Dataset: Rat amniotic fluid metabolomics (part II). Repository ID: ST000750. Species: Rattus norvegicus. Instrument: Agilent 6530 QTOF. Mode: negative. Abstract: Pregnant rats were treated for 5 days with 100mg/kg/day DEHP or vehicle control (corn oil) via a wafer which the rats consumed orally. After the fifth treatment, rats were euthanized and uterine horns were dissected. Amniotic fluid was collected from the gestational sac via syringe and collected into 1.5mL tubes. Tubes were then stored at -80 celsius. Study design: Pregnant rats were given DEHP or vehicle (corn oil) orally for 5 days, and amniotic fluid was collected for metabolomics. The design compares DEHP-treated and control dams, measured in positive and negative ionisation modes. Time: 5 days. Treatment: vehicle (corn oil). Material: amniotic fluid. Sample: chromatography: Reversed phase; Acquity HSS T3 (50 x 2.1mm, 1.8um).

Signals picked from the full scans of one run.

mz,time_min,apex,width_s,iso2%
852.575,24.46,1.1e4,4,16
746.513,24.53,1.5e4,4,13
509.377,24.53,6.3e3,4,41
843.584,24.59,5.7e3,4,19
775.599,24.59,2.4e4,4,11
100.934,24.60,1.2e5,5,-
421.227,24.60,4.0e4,4,9
325.184,24.60,3.7e4,4,7
485.273,24.60,2.7e4,3,-
514.276,24.60,2.2e4,4,14
574.498,24.60,1.9e4,3,38
486.278,24.60,1.8e4,4,10
504.248,24.60,9.6e3,4,42
765.571,24.60,8.9e3,4,45
530.270,24.60,6.9e3,4,26
584.526,24.60,6.6e3,3,10
98.939,24.60,6.4e3,6,-
764.579,24.60,5.8e3,3,-
552.267,24.60,5.7e3,5,49
160.842,24.60,5.6e3,15,-
130.944,24.61,1.5e5,5,4
134.894,24.61,1.7e4,6,-
722.513,24.61,1.5e4,3,15
896.567,24.61,9.0e3,4,74
128.949,24.61,7.4e3,5,-
162.839,24.61,5.2e3,46,-
556.219,24.63,1.5e4,6,69
546.190,24.63,1.2e4,6,88
772.529,24.66,6.5e3,5,15
778.561,24.68,4.7e4,5,11
846.548,24.68,1.2e4,5,13
768.531,24.69,6.1e3,5,45
748.529,24.74,7.1e3,5,17
367.358,24.80,7.3e3,4,-
872.563,24.81,1.4e4,6,14
173.926,24.81,5.9e3,56,-
804.577,24.82,6.6e4,6,13
934.534,24.82,5.2e3,6,18
217.952,24.83,1.4e4,28,-
794.547,24.83,9.5e3,6,45
255.233,24.84,8.9e3,32,-
878.595,24.90,6.5e3,5,18
766.540,24.98,1.1e4,5,14
129.937,24.98,5.3e3,74,-
984.549,24.99,5.6e3,5,18
854.593,25.00,5.9e4,5,14
922.580,25.00,1.3e4,5,17
844.563,25.00,7.5e3,5,51
283.264,25.04,6.2e3,43,-
600.513,25.06,1.3e4,4,42
610.542,25.06,6.2e3,4,13
830.592,25.07,2.8e4,6,16
898.579,25.07,6.5e3,5,21
700.527,25.15,5.0e3,5,14
774.545,25.24,1.1e4,5,-
790.598,25.31,6.7e3,7,24
803.630,25.34,5.9e3,6,19
750.546,25.35,7.7e3,5,17
806.592,25.44,9.4e3,6,17
832.608,25.64,1.3e4,6,22
119.036,25.65,1.1e4,2,-
855.661,25.70,1.4e4,7,16
940.618,26.06,5.4e3,5,28
230.870,26.19,5.1e3,42,-
200.858,26.25,5.5e3,40,-
831.660,26.36,1.0e4,7,19
925.664,26.47,6.1e3,8,20
857.677,26.48,2.3e4,9,17
776.551,26.51,7.1e3,5,21
102.937,26.63,5.1e3,183,-
119.037,27.35,1.4e4,2,-
218.960,27.35,6.3e3,2,-
778.566,27.54,7.5e3,7,21
859.692,27.79,7.1e3,10,20
780.581,29.24,6.0e3,9,23
